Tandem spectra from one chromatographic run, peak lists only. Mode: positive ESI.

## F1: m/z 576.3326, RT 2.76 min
119.0858 294
133.0643 66
235.1502 20
263.1278 111
307.1195 38
397.2015 132
411.1796 68
531.2732 999
558.4565 38
576.3293 748

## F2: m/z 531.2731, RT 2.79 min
119.0857 480
133.0649 93
135.0801 17
235.1460 25
243.1022 20
263.1273 85
307.1200 45
397.2017 106
411.1801 67
531.2745 999

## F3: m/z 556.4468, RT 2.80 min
133.0876 24
159.0804 168
175.0153 50
177.1106 21
231.0759 50
253.1238 31
371.2291 91
483.1907 98
539.2537 999
556.4448 361

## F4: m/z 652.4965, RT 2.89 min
133.0880 25
177.1135 13
309.2777 657
353.2154 24
353.3063 39
548.3179 13
579.2106 24
635.2920 66
635.4747 254
652.4948 999

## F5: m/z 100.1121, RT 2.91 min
53.0417 48
55.0569 846
55.0858 23
58.0712 26
59.0629 45
83.0869 775
83.1109 12
100.1138 999

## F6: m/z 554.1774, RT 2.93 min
207.0305 82
223.0629 203
266.9977 146
281.0508 207
355.0689 540
371.1007 999
420.1880 149
537.1419 64
537.4349 301
554.1763 232

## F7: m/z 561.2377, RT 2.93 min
146.9823 7
502.2765 8
502.2974 110
561.2336 999

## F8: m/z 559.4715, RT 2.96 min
134.0688 20
147.1198 16
360.0686 42
499.2415 29
499.2982 29
503.1201 39
523.4628 90
541.4646 59
542.3204 20
559.4655 999

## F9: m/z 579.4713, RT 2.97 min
171.1001 67
245.2308 69
347.3042 66
519.2684 60
525.4733 162
534.2864 266
543.4590 62
543.4777 144
561.4868 999
562.4879 63

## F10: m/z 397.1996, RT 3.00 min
59.0630 24
88.1122 58
107.0880 64
119.0833 368
133.0648 197
263.1339 151
334.9878 455
379.3124 121
379.3578 60
397.2038 999

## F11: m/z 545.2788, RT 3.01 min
144.9435 13
165.0311 51
183.0401 143
229.0015 336
247.1641 13
321.2413 26
361.0960 19
379.1053 111
435.1675 999
545.2791 426

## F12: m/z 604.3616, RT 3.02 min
74.0995 130
323.2660 31
324.2783 62
435.1758 39
531.2762 78
531.3056 36
586.4951 30
587.3215 298
587.4662 53
604.3579 999

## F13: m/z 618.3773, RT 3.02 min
88.0782 46
88.1134 289
119.0853 40
337.2347 41
338.2367 48
435.1731 37
531.2716 133
545.2735 19
559.1685 18
618.3732 999

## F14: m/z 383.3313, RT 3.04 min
59.0640 13
100.1130 17
101.1087 14
247.2425 15
309.2088 14
323.2259 794
324.2290 20
341.2420 15
365.3532 13
383.3292 999

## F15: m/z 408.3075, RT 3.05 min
81.0193 111
149.0225 381
221.1742 699
250.1779 940
266.1731 349
307.2471 83
362.3017 191
391.2866 295
406.2952 186
408.3080 999

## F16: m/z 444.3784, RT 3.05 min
59.0629 454
323.2259 240
324.2310 645
381.3760 43
383.2489 55
384.2564 229
409.3688 87
426.3478 55
427.3780 89
444.3820 999

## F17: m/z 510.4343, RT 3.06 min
89.0609 72
104.1076 261
125.0004 52
133.0874 67
184.0737 337
283.1730 115
475.3893 51
492.3374 89
493.4110 828
510.4355 999

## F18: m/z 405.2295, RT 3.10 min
323.2249 999
341.2335 23
345.2230 31
364.2525 65
405.2263 362

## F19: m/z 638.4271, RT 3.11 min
59.0631 124
184.0748 14
509.1841 33
525.1694 10
578.3741 14
582.2426 21
621.3106 95
621.3375 24
621.5028 11
638.4256 999

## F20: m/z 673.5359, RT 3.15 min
315.2282 20
329.2431 999
367.2828 217
389.2617 47
613.4096 11
613.4769 16
613.5006 38
673.5352 610

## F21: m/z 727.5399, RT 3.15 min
309.2086 129
323.2260 94
383.2453 65
443.2671 229
607.4965 101
667.5173 999
727.5402 94

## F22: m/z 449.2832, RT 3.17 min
59.0629 34
104.9931 75
305.1291 15
307.2533 78
315.2259 53
329.2359 16
348.2738 18
367.2812 999
389.2632 230
449.2881 440

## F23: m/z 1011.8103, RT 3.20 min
309.2102 47
383.2451 22
401.2574 19
635.4689 13
635.4980 13
653.4988 26
667.5189 954
727.5414 113
951.7944 36
1011.8103 999

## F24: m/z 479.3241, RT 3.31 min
59.0627 209
88.0793 68
88.1134 999
89.1173 283
323.2261 18
391.2806 28
419.2386 20
461.3718 33
461.3872 54
479.3303 980

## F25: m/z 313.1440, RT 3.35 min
91.0553 839
121.0265 45
149.0234 999
181.0855 26
205.0858 330
239.0713 41
271.9406 76
296.1888 58
296.2614 28
313.1405 505

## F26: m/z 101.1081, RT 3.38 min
54.0495 14
55.0570 24
56.0629 46
59.0631 306
60.0501 24
60.0838 11
84.0897 102
101.1085 999

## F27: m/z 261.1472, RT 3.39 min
88.1189 485
98.9769 999
99.9811 602
158.9963 496
159.0325 543
160.0023 472
201.0334 651
201.0628 407
244.1098 359
261.1489 927

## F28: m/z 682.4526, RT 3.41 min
119.0854 259
133.0659 358
307.1128 393
441.1867 226
531.2781 641
545.2573 398
637.3458 819
665.3218 324
665.3538 999
682.4465 345

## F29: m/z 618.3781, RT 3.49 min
88.0782 9
88.1126 242
119.0874 10
397.1883 8
441.3304 9
531.2708 51
559.1572 11
600.1892 8
600.4520 6
618.3769 999

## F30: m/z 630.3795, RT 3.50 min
100.1134 103
119.0852 52
133.0637 22
263.1271 22
307.1212 18
397.2014 51
411.1733 15
437.3936 14
531.2731 414
630.3784 999

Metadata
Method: positive mode
Run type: pooled QC
Title: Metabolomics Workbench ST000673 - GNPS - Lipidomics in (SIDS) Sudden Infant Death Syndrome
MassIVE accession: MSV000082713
